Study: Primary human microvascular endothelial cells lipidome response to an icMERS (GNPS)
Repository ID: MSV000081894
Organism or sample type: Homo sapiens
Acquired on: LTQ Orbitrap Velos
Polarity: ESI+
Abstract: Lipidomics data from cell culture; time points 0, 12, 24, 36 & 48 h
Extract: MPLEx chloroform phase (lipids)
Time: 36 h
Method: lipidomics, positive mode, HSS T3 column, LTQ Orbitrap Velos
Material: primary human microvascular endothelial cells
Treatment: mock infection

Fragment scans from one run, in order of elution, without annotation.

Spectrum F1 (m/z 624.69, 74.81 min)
(301.3606, 999),(302.3225, 452),(339.4096, 70),(338.3954, 47),(535.6395, 32)

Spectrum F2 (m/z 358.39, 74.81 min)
(358.3951, 999),(339.3818, 179),(340.3850, 85)

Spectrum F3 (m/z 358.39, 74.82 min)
(340.4169, 999)

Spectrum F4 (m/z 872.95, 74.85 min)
(856.0081, 999),(855.0278, 810),(838.1014, 330),(774.9878, 285),(817.0355, 101),(687.7677, 101),(837.1423, 95),(815.1268, 82),(839.1074, 67),(789.0140, 64),(831.0493, 64),(845.0856, 50),(599.5931, 45),(690.8922, 44),(536.6961, 42),(732.9243, 41),(606.7731, 37),(746.9774, 37),(340.4186, 37),(573.7251, 36),(840.8829, 35),(575.7324, 34)

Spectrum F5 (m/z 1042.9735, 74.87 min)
(687.6292, 999),(715.6613, 599),(321.3156, 168),(95.0854, 123),(97.1010, 96),(109.1012, 91),(293.2845, 87),(121.1013, 76),(135.1169, 72),(123.1170, 56),(111.1169, 50),(743.6932, 49),(659.5999, 47),(149.1327, 43),(303.3049, 43),(395.3528, 39),(137.1326, 28),(163.1480, 25),(631.5632, 24),(275.2740, 24)

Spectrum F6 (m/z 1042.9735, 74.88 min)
(687.7251, 999),(715.7390, 697),(1026.0884, 182),(743.7732, 63),(659.6833, 53),(631.6564, 27),(1025.4563, 26)

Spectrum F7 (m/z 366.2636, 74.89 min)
(197.0597, 999),(366.2679, 175),(321.2987, 142),(205.8015, 108),(267.0729, 97)

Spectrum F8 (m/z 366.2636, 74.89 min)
(309.0670, 999),(348.3989, 376),(340.2250, 357),(322.3630, 334),(349.3697, 252),(331.3024, 77),(95.1180, 65),(253.2271, 64),(240.2536, 60),(139.0238, 59),(233.1405, 57),(311.3506, 57),(350.3167, 46),(293.3531, 45),(260.1618, 41),(269.0614, 37),(305.1813, 36),(261.2392, 33),(125.0357, 32),(209.2589, 28),(108.9979, 28),(288.3246, 27)

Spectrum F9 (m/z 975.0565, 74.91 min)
(957.1903, 999),(958.1398, 853),(940.1846, 827),(899.0877, 232),(919.0234, 227),(922.1785, 182),(939.0003, 114),(920.0208, 112),(217.1714, 89),(877.2464, 80),(901.0485, 69),(703.9922, 60),(675.8072, 59),(866.4485, 57),(666.8668, 51),(690.8483, 42),(561.4946, 40),(850.9721, 40),(921.3387, 39),(832.8597, 39),(695.6950, 39),(929.2040, 37)

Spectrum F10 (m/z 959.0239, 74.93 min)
(924.0648, 999),(942.0990, 257),(906.0936, 130),(941.1793, 85),(885.1083, 25),(940.1265, 24)

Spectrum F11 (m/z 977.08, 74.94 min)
(959.1636, 999),(941.3036, 168),(921.9657, 155),(705.8783, 104),(942.2249, 83),(677.7614, 73),(960.1697, 56),(703.8361, 50),(924.1552, 31),(691.7898, 30),(563.6458, 30),(917.1404, 26),(920.8634, 25),(928.1439, 24),(356.4402, 22),(591.4755, 22),(675.7577, 22),(719.8313, 21)

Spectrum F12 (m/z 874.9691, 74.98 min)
(857.9886, 999),(857.1960, 533),(839.9772, 112),(575.6033, 108),(856.1185, 91),(601.5797, 79),(578.6843, 75),(577.6468, 71),(342.3852, 66),(603.5635, 57),(689.5850, 54),(776.9189, 43),(839.1972, 37),(300.2954, 35),(579.7855, 35),(267.2680, 31),(522.7627, 31),(590.7523, 30),(566.7488, 30),(618.8127, 28),(562.6800, 28),(594.8005, 25)

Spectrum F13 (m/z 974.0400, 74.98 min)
(217.1226, 999),(323.3315, 332),(189.0906, 237),(665.7422, 206),(956.0468, 183),(650.6662, 118),(95.0850, 112),(231.9500, 109),(719.7197, 108),(835.2558, 107),(871.4243, 103),(240.8135, 102),(470.1635, 99),(135.0429, 98),(676.0269, 98),(418.8494, 96),(540.2165, 92),(876.6953, 90),(152.8087, 87),(393.0708, 87),(171.1255, 83),(585.5204, 81)

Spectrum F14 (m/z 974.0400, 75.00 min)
(939.0726, 999),(956.0836, 943),(957.1107, 759),(918.1328, 402),(665.7856, 280),(920.9730, 176),(323.3999, 123),(938.2951, 113),(651.7338, 112),(702.7469, 95),(259.2679, 94),(217.1508, 87),(900.9804, 87),(888.4944, 74),(662.8016, 72),(493.6024, 72),(553.5036, 72),(911.1753, 69),(915.2912, 67),(301.3261, 65),(813.0615, 63),(861.1310, 63)

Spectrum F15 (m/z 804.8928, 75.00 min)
(804.8910, 999),(300.3266, 404),(296.3318, 94),(301.3299, 43),(282.3161, 43),(786.8812, 39),(272.2954, 34),(328.3579, 24),(356.3896, 17),(787.8843, 16),(297.3354, 11),(184.0739, 8),(244.2636, 8)

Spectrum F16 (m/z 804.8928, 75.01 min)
(300.3297, 999),(786.9697, 679),(787.9479, 262),(296.3574, 154),(301.3632, 89),(282.2906, 87),(272.3207, 70),(328.3796, 65)

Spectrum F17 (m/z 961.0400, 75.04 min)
(926.0176, 999),(944.0279, 593),(908.0550, 156),(943.3011, 140),(687.6651, 50),(942.4213, 31),(661.7081, 21)

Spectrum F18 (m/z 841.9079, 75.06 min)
(824.0226, 999),(603.6980, 155),(645.7350, 155),(771.9238, 137),(729.8525, 134),(757.8971, 131),(715.9749, 128),(687.7912, 124),(589.6802, 123),(673.9178, 110),(561.7367, 102),(659.8618, 101),(519.5646, 92),(617.7593, 92),(547.7061, 91),(743.9360, 89),(631.7469, 82),(575.6636, 80),(505.5546, 78),(701.8680, 76),(533.5502, 73),(786.1681, 69)

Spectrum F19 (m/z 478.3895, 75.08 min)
(460.4441, 999),(461.4289, 668),(420.4298, 107),(433.4312, 80),(309.3665, 79),(168.1065, 78),(446.1822, 72),(378.4369, 67),(336.6865, 65),(149.1460, 60),(418.1126, 58),(407.1904, 57),(374.4469, 57),(437.9435, 56),(442.4766, 51),(295.2478, 50),(311.3434, 49),(226.1433, 46),(419.1407, 46),(383.3416, 45),(422.3889, 43),(111.1130, 43)

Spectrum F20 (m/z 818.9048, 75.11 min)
(801.9210, 999),(800.9193, 197),(562.7006, 41),(773.0286, 34),(580.6313, 30),(633.6506, 27),(300.3546, 26)

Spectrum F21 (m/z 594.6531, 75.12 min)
(538.6486, 999),(356.4248, 157),(520.6410, 62),(282.3273, 29)

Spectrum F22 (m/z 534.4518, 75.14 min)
(284.3116, 999),(516.7263, 80),(517.4510, 56)

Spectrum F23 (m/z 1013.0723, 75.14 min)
(996.0665, 999),(95.0848, 763),(702.8710, 544),(280.0991, 519),(763.2922, 485),(851.3683, 476),(529.1085, 472),(250.2048, 471),(634.6412, 467),(159.8134, 461),(738.3013, 460),(412.1898, 456),(468.0615, 423),(97.1005, 387)

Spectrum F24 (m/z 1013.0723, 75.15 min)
(996.1095, 999),(997.1132, 337),(978.2452, 183),(979.2251, 120),(958.0531, 78),(954.1942, 57),(986.2445, 47),(968.1102, 45),(961.2324, 44),(940.2264, 42),(980.2014, 41),(955.0478, 39),(966.2579, 34),(982.3145, 31),(972.3936, 30),(939.2591, 28),(915.9892, 26),(789.6143, 25),(730.8921, 25),(960.2351, 25),(952.1257, 24),(674.5474, 24)

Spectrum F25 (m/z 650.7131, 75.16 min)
(282.3159, 999),(650.7199, 256),(338.3788, 173),(300.3264, 130),(286.3106, 125),(352.3944, 80),(520.5821, 74),(436.4879, 68),(412.4521, 64),(370.4048, 61),(328.3578, 56),(268.3003, 54),(272.2952, 52),(562.6293, 51),(632.7085, 44),(454.4995, 35),(310.3474, 34),(324.3631, 34),(594.6555, 33),(478.5352, 32),(496.5456, 32),(342.3739, 28)

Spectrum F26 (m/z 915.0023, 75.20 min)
(897.0440, 999),(898.0378, 901),(880.1050, 541),(857.0398, 175),(817.0013, 128),(879.0922, 105),(873.0123, 90),(830.9462, 87),(882.9620, 78),(896.0198, 77),(859.0935, 69),(864.9213, 64),(774.9261, 52),(788.9031, 48),(592.7569, 47),(704.8435, 46),(732.7512, 45),(606.6239, 44),(578.6453, 43),(536.5425, 41),(854.9573, 39),(662.6804, 38)

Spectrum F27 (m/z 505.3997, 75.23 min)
(109.1008, 999),(213.9838, 815),(358.2277, 769),(392.8298, 749),(161.8748, 739),(199.1703, 735),(402.6994, 711),(219.1675, 703),(428.2068, 687),(106.0413, 686),(369.7321, 685),(144.1411, 669),(220.7885, 665),(99.8908, 656)

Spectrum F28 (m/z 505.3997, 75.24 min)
(487.5264, 999),(435.5349, 201),(477.1212, 175),(193.2339, 147),(488.4626, 144),(364.1467, 137),(447.2080, 137),(137.1501, 111),(235.2015, 103),(151.1540, 90),(295.3274, 86),(333.2884, 85),(459.4175, 74),(339.2087, 70),(336.2399, 69),(478.3653, 69),(169.2114, 68),(353.2492, 68),(153.1677, 65),(283.1176, 61),(215.2144, 57),(445.2728, 52)

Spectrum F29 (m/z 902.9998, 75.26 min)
(886.0524, 999),(885.2518, 362),(603.5771, 254),(884.2023, 104),(868.1470, 54),(370.3917, 41),(631.7213, 30),(601.6709, 25),(211.1794, 24),(594.8384, 23),(239.2800, 23),(605.6867, 21),(253.2534, 21)

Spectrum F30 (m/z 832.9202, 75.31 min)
(184.0734, 999),(832.9304, 363),(356.3896, 111),(814.9141, 97),(666.4518, 58),(374.7001, 57),(169.9330, 53),(286.3132, 53),(455.1766, 46),(235.9727, 45),(797.4207, 45),(166.9332, 45),(228.8313, 45),(806.3074, 44),(257.2982, 42)

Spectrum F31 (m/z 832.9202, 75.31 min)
(815.9697, 999),(814.9390, 300),(356.3323, 76),(184.0885, 71),(552.7032, 37),(772.8868, 34),(797.7675, 33),(678.8427, 32),(576.6039, 26),(802.7307, 25),(647.6933, 25),(595.6411, 25),(533.7445, 22),(799.1169, 22),(774.8998, 21)

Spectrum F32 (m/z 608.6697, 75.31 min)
(608.6714, 999),(282.3160, 527),(520.5823, 203),(296.3316, 70),(352.3948, 67),(590.6614, 50),(538.5930, 32),(338.3793, 22),(454.4997, 20),(268.3004, 18),(310.3474, 18),(254.2848, 17),(356.3894, 12)

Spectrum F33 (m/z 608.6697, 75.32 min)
(520.7038, 999),(590.7753, 409),(591.8440, 167),(538.6876, 108),(521.7364, 51),(564.8221, 21),(576.7996, 21)

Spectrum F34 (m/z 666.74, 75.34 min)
(666.7402, 999),(353.3978, 259),(352.3947, 193),(647.7271, 176),(648.7320, 69),(354.4009, 41),(357.3924, 30),(356.3890, 21),(339.3820, 12)

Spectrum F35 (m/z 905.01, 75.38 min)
(887.9765, 999),(887.1162, 311),(605.5724, 305),(603.5714, 126),(356.3739, 116),(577.4409, 85),(885.9752, 81),(604.7787, 53),(549.5737, 33),(631.5668, 33),(595.7678, 32),(372.4200, 30),(633.6788, 24),(606.6252, 23),(300.3341, 22)

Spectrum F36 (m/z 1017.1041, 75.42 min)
(1000.1669, 999),(982.1542, 935),(999.2170, 883),(964.2595, 187),(717.8437, 159),(962.0699, 144),(961.1890, 136),(715.8552, 120),(941.0291, 93),(981.1428, 90),(919.0964, 83),(605.5917, 74),(963.6118, 70),(954.1683, 65),(606.8419, 60),(217.2188, 46),(878.3883, 45),(985.1932, 45),(863.1648, 41),(716.7379, 39),(847.1156, 38),(826.8281, 37)

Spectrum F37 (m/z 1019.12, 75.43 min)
(745.6998, 999),(717.6733, 892),(123.1172, 793),(605.5519, 757),(219.1374, 620),(689.6348, 555),(276.8378, 532),(599.8665, 512),(497.8867, 498),(818.4075, 493),(139.0354, 491),(626.5104, 491),(506.6633, 470),(103.9894, 468),(365.7319, 452),(433.9938, 387)

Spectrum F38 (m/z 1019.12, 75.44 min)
(1001.2295, 999),(717.7591, 204),(605.6143, 181),(745.8607, 135),(719.7427, 119),(983.1537, 106),(1002.1392, 75),(964.0740, 73),(984.1923, 71),(689.8386, 66),(633.7420, 56),(691.7752, 52),(663.7214, 50),(607.6490, 29),(661.7921, 27),(551.6078, 27),(731.9382, 25),(635.6666, 23),(747.8121, 23),(773.8951, 23),(963.1071, 22),(759.9494, 21)

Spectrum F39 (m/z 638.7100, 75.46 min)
(357.4361, 999),(358.4074, 625),(619.7667, 94),(620.7744, 74),(359.0682, 21)

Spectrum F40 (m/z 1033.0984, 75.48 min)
(1015.1936, 999),(968.1532, 502),(999.9176, 489),(998.3068, 456),(1016.1304, 329),(980.1876, 288),(731.7943, 213),(969.9705, 173),(977.0667, 144),(745.8192, 136),(982.2730, 131),(759.8901, 125),(950.2613, 123),(983.9143, 120),(962.2426, 96),(956.4061, 92),(1017.0931, 84),(975.0534, 81),(1002.4316, 74),(960.8241, 73),(959.1755, 71),(964.0848, 69)

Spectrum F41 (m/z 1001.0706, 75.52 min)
(927.0394, 999),(983.0549, 517),(243.1770, 476),(394.9916, 438),(548.0656, 406),(640.9758, 397),(334.7072, 396),(657.2430, 390),(95.0848, 366),(204.7692, 361),(473.2110, 356),(355.7837, 355),(513.4365, 355),(339.7496, 349),(431.6577, 328),(359.9587, 322)

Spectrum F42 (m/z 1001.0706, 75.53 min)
(966.1172, 999),(983.1936, 221),(984.1345, 191),(948.1088, 176),(965.1531, 82),(927.1550, 80)

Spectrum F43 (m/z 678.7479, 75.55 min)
(272.3273, 999),(300.3280, 461),(356.4250, 128),(338.3936, 85),(310.3384, 76),(340.4179, 60),(660.9008, 55),(661.8245, 45),(590.7286, 42),(352.4157, 35),(282.3407, 33),(548.7702, 30),(622.8770, 25),(520.7267, 22)

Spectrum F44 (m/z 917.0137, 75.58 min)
(900.0771, 999),(899.1003, 391),(882.1030, 136),(898.2271, 69),(342.3125, 52),(819.0547, 32),(881.1320, 28),(864.0641, 25),(239.2626, 23)

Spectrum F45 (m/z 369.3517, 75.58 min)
(369.3522, 999),(147.1170, 516),(161.1327, 445),(135.1170, 340),(109.1011, 283),(95.0854, 240),(149.1326, 220),(175.1484, 203),(215.1798, 183),(259.2426, 154),(123.1169, 146),(243.2112, 133),(121.1011, 130),(133.1013, 126),(189.1639, 123),(203.1797, 120),(163.1485, 107),(257.2270, 106),(201.1641, 104),(287.2741, 96),(233.2267, 93),(119.0855, 90)

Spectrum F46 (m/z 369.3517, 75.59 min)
(243.2312, 999),(161.1189, 742),(233.2483, 680),(287.3373, 606),(257.2567, 527),(259.2589, 509),(203.1983, 502),(135.1288, 486),(147.1476, 463),(273.2835, 429),(189.2038, 418),(215.2226, 407),(175.1565, 399),(149.1492, 381),(229.1689, 318),(219.2502, 279),(247.2389, 245),(205.2230, 230),(217.1899, 204),(313.2899, 199),(201.2391, 176),(285.3166, 173)

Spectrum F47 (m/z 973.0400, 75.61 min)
(956.1032, 999),(955.1870, 140),(938.1291, 54),(920.1115, 39),(594.7124, 38),(650.8312, 33),(937.2977, 23)

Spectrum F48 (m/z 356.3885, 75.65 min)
(338.4138, 999),(339.5330, 153),(300.5106, 30)

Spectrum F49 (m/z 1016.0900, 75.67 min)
(999.2198, 999),(981.2090, 848),(998.1929, 548),(688.6599, 142),(963.3253, 114),(960.2056, 79),(660.8602, 74),(956.1968, 67),(979.9730, 60),(691.0197, 56),(957.4222, 54),(763.8924, 52),(923.0193, 49),(903.1108, 48),(778.1287, 45),(732.1409, 39),(259.1158, 36),(646.7859, 35),(465.4700, 33),(349.3312, 31),(716.7970, 31),(760.8481, 31)

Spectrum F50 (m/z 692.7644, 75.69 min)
(674.8307, 999),(675.8190, 769),(282.3332, 532),(604.7236, 232),(352.4103, 230),(380.4396, 188),(538.6230, 175),(520.6171, 137),(272.2977, 104),(562.6957, 98),(286.3048, 69),(244.3054, 61),(496.6762, 58),(353.4220, 53),(478.6550, 45),(310.3789, 42),(356.4178, 42)

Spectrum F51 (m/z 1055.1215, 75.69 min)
(1038.1245, 999),(109.1015, 773),(282.3177, 704),(384.8221, 565),(622.0039, 543),(418.3642, 536),(222.1625, 523),(160.9587, 504),(527.6497, 493),(103.9167, 486),(702.5017, 482),(860.3658, 468),(255.9106, 451),(155.8594, 442),(330.0168, 433)

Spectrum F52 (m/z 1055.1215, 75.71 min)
(1038.1494, 999),(1039.1062, 452),(1021.2471, 194),(1020.1859, 150),(803.6152, 87),(982.1534, 68),(1003.2671, 61),(998.1870, 58),(996.1364, 58),(1010.2986, 51),(1022.2516, 49),(1024.2584, 40),(1025.6715, 40),(1002.2440, 39),(804.5078, 39),(1000.2823, 37),(800.1267, 36),(1009.6738, 32),(1039.8540, 31),(1014.2040, 30),(902.2247, 29),(249.2925, 28)

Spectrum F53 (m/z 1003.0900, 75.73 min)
(986.2032, 999),(968.0779, 918),(985.1869, 204),(950.0795, 110),(929.0898, 39),(947.1824, 27),(646.7883, 24)

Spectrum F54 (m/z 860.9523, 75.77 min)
(843.8405, 999),(860.9437, 171),(356.3851, 70),(300.3523, 40),(842.1474, 22)

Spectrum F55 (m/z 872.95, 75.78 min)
(856.0390, 999),(855.0784, 603),(838.0636, 147),(687.8177, 98),(575.7217, 87),(837.0612, 61),(814.9093, 44),(599.6952, 41),(839.1383, 37),(576.7120, 35),(589.7188, 34),(603.7742, 33),(829.1678, 31),(548.6768, 28),(812.9326, 28),(549.6475, 27),(604.7925, 24),(574.6541, 23)

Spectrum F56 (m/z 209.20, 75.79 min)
(149.0308, 999),(191.0716, 904),(166.9901, 502),(100.0876, 29)

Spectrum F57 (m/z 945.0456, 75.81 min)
(928.1437, 999),(927.3516, 584),(926.3987, 189),(910.1378, 113),(183.1993, 35),(887.3646, 27),(239.1709, 25),(225.2332, 24),(253.2699, 24),(908.9167, 24),(197.1116, 23),(356.4209, 22),(636.7964, 22),(620.8229, 22),(267.2197, 21),(913.1391, 21),(237.2957, 21),(650.9143, 20)

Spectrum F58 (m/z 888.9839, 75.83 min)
(872.0389, 999),(871.1923, 386),(855.0712, 67),(843.1500, 57),(576.7720, 47),(854.1412, 43),(589.5385, 36),(829.1182, 31),(734.9830, 26),(692.8876, 26)

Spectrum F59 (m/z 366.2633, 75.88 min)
(309.0083, 999),(349.3093, 332),(348.2657, 310),(340.0925, 299),(307.1281, 128),(331.4112, 95),(306.1422, 90),(284.2708, 85),(247.3100, 84),(123.0753, 79),(207.9347, 78),(311.2137, 74),(240.1905, 65),(268.2536, 50),(221.0831, 46),(320.2456, 37),(121.0713, 37),(275.2477, 36),(294.2544, 36),(253.7328, 34),(280.2846, 31),(218.2778, 29)

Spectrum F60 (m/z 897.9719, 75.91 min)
(879.9640, 999),(828.0574, 132),(813.9532, 129),(799.9044, 128),(729.8184, 128),(841.9697, 128),(743.8451, 111),(687.8353, 110),(771.9097, 100),(701.7703, 99),(659.7282, 95),(880.9087, 93),(673.7447, 93),(715.7770, 92),(547.5432, 86),(603.7231, 85),(757.8265, 83),(533.5853, 82),(575.7075, 80),(617.6183, 80),(561.6097, 79),(786.0247, 74)

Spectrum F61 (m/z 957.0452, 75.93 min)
(940.1951, 999),(939.1600, 881),(922.1450, 507),(921.2266, 118),(938.2575, 98),(901.1609, 98),(899.0981, 92),(859.0284, 91),(915.2551, 85),(775.0464, 67),(831.1302, 60),(873.1129, 60),(923.1316, 56),(747.0870, 54),(704.9644, 50),(907.2017, 50),(817.0921, 49),(925.1505, 48),(620.8790, 39),(703.8845, 37),(690.8680, 33),(789.1235, 32)

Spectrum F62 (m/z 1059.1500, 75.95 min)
(1042.2352, 999),(1024.1892, 769),(1041.3293, 637),(1006.2180, 237),(1023.2220, 100),(996.2925, 88),(787.5178, 75),(1004.1582, 71),(785.9796, 60),(983.2215, 51),(841.9897, 49),(757.8311, 45),(591.7621, 42),(999.3002, 41),(357.2281, 41),(930.0817, 40),(1003.0758, 40),(1017.0291, 39),(984.1566, 39),(806.8788, 38),(980.2859, 38),(1011.3228, 37)

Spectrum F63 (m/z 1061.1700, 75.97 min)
(1043.2179, 999),(1025.2090, 123),(1026.2339, 103),(1005.9832, 67),(1042.5951, 48),(1008.2915, 42),(1044.2344, 38),(1012.2325, 22)
